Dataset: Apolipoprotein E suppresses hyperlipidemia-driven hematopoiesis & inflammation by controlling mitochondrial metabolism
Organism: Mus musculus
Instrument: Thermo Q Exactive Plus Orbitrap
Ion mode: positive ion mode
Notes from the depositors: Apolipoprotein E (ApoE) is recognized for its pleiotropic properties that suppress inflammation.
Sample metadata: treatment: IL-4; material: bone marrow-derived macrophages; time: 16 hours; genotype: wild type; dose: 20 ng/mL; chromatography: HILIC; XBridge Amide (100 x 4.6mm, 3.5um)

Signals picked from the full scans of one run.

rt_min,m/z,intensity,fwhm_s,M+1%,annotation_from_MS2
3.68,794.5673,1.7e6,7,-,
3.68,820.5243,1.6e6,10,54,
3.71,786.5990,3.1e7,8,49,
3.71,193.1435,1.0e7,8,10,
3.71,750.5416,4.4e6,8,46,
3.71,746.6043,4.0e6,8,52,
3.71,744.5892,3.8e6,7,43,
3.71,772.5829,3.4e6,8,35,
3.71,768.5521,3.3e6,8,42,
3.71,740.5579,2.3e6,8,50,
3.71,748.5261,2.1e6,8,42,
3.71,752.5555,1.9e6,8,45,
3.74,760.5829,4.5e7,8,46,PC 34:1; C42H82NO8P [M+H]+
3.74,758.5678,3.6e7,8,48,
3.74,756.5521,6.0e6,8,46,
3.74,724.5269,5.5e6,8,49,
3.74,746.5680,5.4e6,8,46,
3.74,754.5360,4.7e6,8,51,
3.74,718.5733,4.1e6,7,42,
3.74,132.1019,2.4e6,12,-,
3.74,744.5526,2.1e6,8,47,
3.74,198.0527,2.0e6,8,-,
3.74,766.5358,1.5e6,8,41,
3.76,732.5530,4.4e7,8,47,
3.76,730.5377,9.7e6,8,49,
3.76,718.5371,3.3e6,7,46,
3.76,466.1756,3.2e6,7,22,
3.76,81.3940,1.8e6,8,-,
3.76,770.5088,1.6e6,7,45,
3.79,83.0604,1.5e7,12,-,
3.79,704.5218,7.5e6,7,45,
3.79,226.1650,5.1e6,7,-,
3.79,706.5372,4.9e6,5,-,
3.79,209.1385,4.2e6,10,-,
3.82,302.2327,5.3e6,7,16,
3.82,478.3219,1.8e6,7,-,
3.82,332.3313,1.5e6,5,-,
3.82,219.1744,1.5e6,7,-,
3.87,496.3403,3.8e6,7,25,LPC 16:0; C24H50NO7P [M+H]+
3.87,524.3717,2.3e6,7,28,LPC 18:0; C26H54NO7P [M+H]+
4.10,132.1019,2.6e6,12,-,
4.16,217.1045,3.2e6,29,8,
4.16,173.0784,1.8e6,7,-,
4.24,81.0447,6.1e6,29,-,
4.24,130.1590,2.2e6,27,8,
4.24,300.2013,1.7e6,27,11,
4.27,195.1226,1.5e7,31,9,
4.27,298.0965,7.2e6,34,11,5'-methylthioadenosine; C11H15N5O3S [M+H]+
4.27,212.1491,4.7e6,29,8,
4.27,256.1753,3.7e6,27,10,
4.27,239.1487,2.9e6,27,10,
4.30,173.0783,3.1e6,15,6,
4.33,83.0603,1.5e7,10,-,
4.33,123.0552,1.4e7,17,-,
4.33,151.0964,7.1e6,30,7,
4.38,101.0709,2.8e6,49,-,
4.41,83.0603,1.7e7,27,-,
4.41,168.1229,4.7e6,30,6,
4.41,122.0811,3.3e6,48,-,
4.41,132.1018,3.3e6,51,-,
4.41,90.0549,1.8e6,29,4,
4.41,95.0603,1.7e6,29,-,
4.50,144.9821,2.8e6,41,4,
4.50,173.0784,2.4e6,14,-,
4.50,90.0549,1.8e6,96,4,
4.58,81.0447,6.4e6,17,-,
4.75,173.0784,1.6e6,19,-,
4.87,79.9897,2.8e6,56,-,
4.89,95.0603,1.9e6,70,5,
4.95,83.0603,1.5e7,7,-,
5.09,81.0447,6.5e6,39,5,
5.12,79.9897,3.8e6,10,-,
5.21,170.0811,1.4e7,17,9,
5.21,132.1019,2.9e6,58,-,
5.24,83.0603,1.5e7,10,-,
5.24,79.9897,4.2e6,33,-,
5.24,208.1543,3.7e6,39,9,C9H22NO4+
5.27,64.0159,3.5e6,77,-,
5.47,81.0448,6.0e6,33,-,
5.47,165.0509,1.9e6,45,-,
5.64,64.0160,3.8e6,26,2,
5.67,202.1801,2.6e7,14,12,4-Hydroxy-1-(2-hydroxyethyl)-2;2;6;6-tetramethylpiperidine; C11H23NO2 [M+H]+
5.67,83.0603,1.4e7,14,-,
5.67,81.0448,5.8e6,14,-,
5.67,105.0423,3.7e6,82,-,
5.87,83.0604,1.1e7,7,-,
6.27,81.0446,3.1e6,14,-,
6.46,83.0603,1.1e7,9,-,
6.46,64.0159,4.1e6,46,-,
6.46,105.0422,3.1e6,19,-,
6.52,83.0602,9.8e6,10,-,
6.52,136.0480,1.9e6,17,-,
6.55,227.1247,3.1e6,14,8,
6.61,170.0809,2.2e6,10,-,
6.66,114.0660,2.4e7,19,5,
6.66,83.0603,1.0e7,7,-,
6.69,105.0422,2.8e6,12,-,
6.72,83.0602,1.1e7,52,-,
6.72,165.0507,2.6e6,46,4,
6.75,181.0282,3.7e6,44,7,
6.80,132.1017,2.7e6,12,-,
6.83,170.0809,1.2e7,12,9,
6.83,246.1696,7.8e6,17,13,
6.83,158.1537,3.9e6,5,16,
7.00,74.0963,3.3e6,9,4,
7.24,144.9820,1.6e6,18,-,
7.27,232.1541,4.1e6,18,11,
7.38,205.0969,5.6e6,16,10,Tryptophan; C11H12N2O2 [M+H]+
7.44,166.0860,3.3e7,17,9,C9H12NO2+
7.44,120.0806,4.1e6,17,11,
7.47,104.1067,5.3e8,7,0,
7.47,105.1100,3.0e7,5,2,
7.47,148.1137,9.0e6,9,6,
7.47,144.9819,3.3e6,14,-,
7.47,147.1173,2.4e6,9,8,
7.50,104.1068,5.0e8,9,0,
7.50,105.1101,2.8e7,5,2,
7.55,86.0963,2.8e6,12,-,
7.64,713.0649,1.4e7,45,9,
7.64,711.0679,1.2e7,46,9,
7.64,709.0710,5.9e6,46,9,
7.64,133.1053,2.7e6,10,-,
7.67,717.0590,6.1e6,46,7,
7.84,148.0603,3.7e6,20,6,glutamic acid; C5H9NO4 [M+H]+
7.84,130.0499,1.9e6,22,5,
7.87,144.9820,7.3e6,24,4,
7.87,133.1051,4.9e6,8,7,
7.87,147.0763,1.8e6,29,6,
7.89,132.1018,8.2e7,13,7,
7.89,218.1385,2.5e7,17,11,C10H20NO4+
7.89,83.0603,1.0e7,32,-,
7.89,335.1055,3.0e6,8,18,
7.89,81.0447,2.8e6,27,-,
7.92,86.0963,6.5e6,17,5,
7.92,150.0580,1.9e6,5,-,Methionine; C5H11NO2S [M+H]+
7.95,220.1177,1.4e7,7,8,
7.95,209.1018,1.6e6,7,-,
7.98,170.0810,3.3e6,7,9,
7.98,231.0836,1.5e6,7,-,
8.00,150.0581,3.4e7,7,-,Methionine; C5H11NO2S [M+H]+
8.00,353.1160,5.6e6,12,16,
8.00,64.0159,4.9e6,8,-,
8.03,81.0447,3.6e6,12,-,
8.03,122.0810,2.1e6,12,-,
8.03,114.0661,1.7e6,13,4,
8.06,158.1174,6.8e6,12,8,
8.06,198.0871,2.4e6,8,9,
8.09,265.1115,4.7e7,10,11,C12H17N4OS+
8.09,119.0895,1.6e7,7,2,
8.09,165.0507,4.1e6,28,4,
8.09,122.0711,3.9e6,10,6,
8.09,144.0476,1.6e6,12,-,
8.12,150.0581,3.8e7,12,5,Methionine; C5H11NO2S [M+H]+
8.12,144.9820,5.5e6,25,-,
8.12,133.0316,3.5e6,17,5,
8.12,146.1650,2.5e6,12,9,
8.12,118.0905,2.2e6,18,-,
8.14,79.9896,6.4e6,25,-,
8.14,262.1647,4.1e6,13,14,
8.14,112.8956,2.1e6,12,-,
8.14,96.9217,1.8e6,27,-,
8.17,83.0603,1.2e7,25,-,
8.17,105.0422,5.4e6,27,-,
8.17,176.1388,5.2e6,7,-,
8.17,81.0447,3.8e6,15,-,
8.17,382.1899,2.6e6,7,18,
8.20,118.0861,3.5e8,18,5,
8.20,140.0680,1.7e7,12,5,
8.20,156.0419,1.6e7,10,5,
8.20,235.1649,1.4e7,8,10,
8.20,315.1657,7.6e6,12,13,
8.20,257.1469,4.0e6,7,11,
8.20,144.1017,1.6e6,17,8,
8.23,118.0825,2.4e6,10,-,
8.25,118.0896,1.8e6,17,-,
8.28,176.1391,7.0e7,10,7,
8.28,118.0826,1.6e6,7,-,
8.31,104.1069,1.9e7,10,7,
8.31,90.0549,3.6e6,35,-,
8.36,177.1346,1.6e6,7,-,
8.39,181.0282,8.9e6,37,-,
8.39,64.0159,7.4e6,27,2,
8.39,222.0547,2.5e6,37,8,
8.39,136.9401,2.0e6,12,-,
8.39,241.0492,1.8e6,35,-,
8.42,204.1228,2.7e8,10,10,
8.42,182.0810,4.8e7,15,10,C9H12NO3+
8.42,165.0544,3.2e6,12,8,
8.42,136.0756,3.0e6,15,8,
8.45,83.0603,1.2e7,36,-,
8.45,72.0808,6.2e6,13,4,
8.48,132.1018,1.4e7,28,-,
8.48,226.1047,4.2e6,10,-,
8.48,146.1650,3.5e6,12,9,spermidine; C7H19N3 [M+H]+
8.50,156.0419,6.0e6,7,5,
8.50,178.0239,3.6e6,8,5,
8.53,79.9896,4.0e7,5,-,
8.53,242.0785,3.8e7,7,9,
8.53,257.9927,4.6e6,10,8,
8.53,183.0052,1.9e6,7,-,
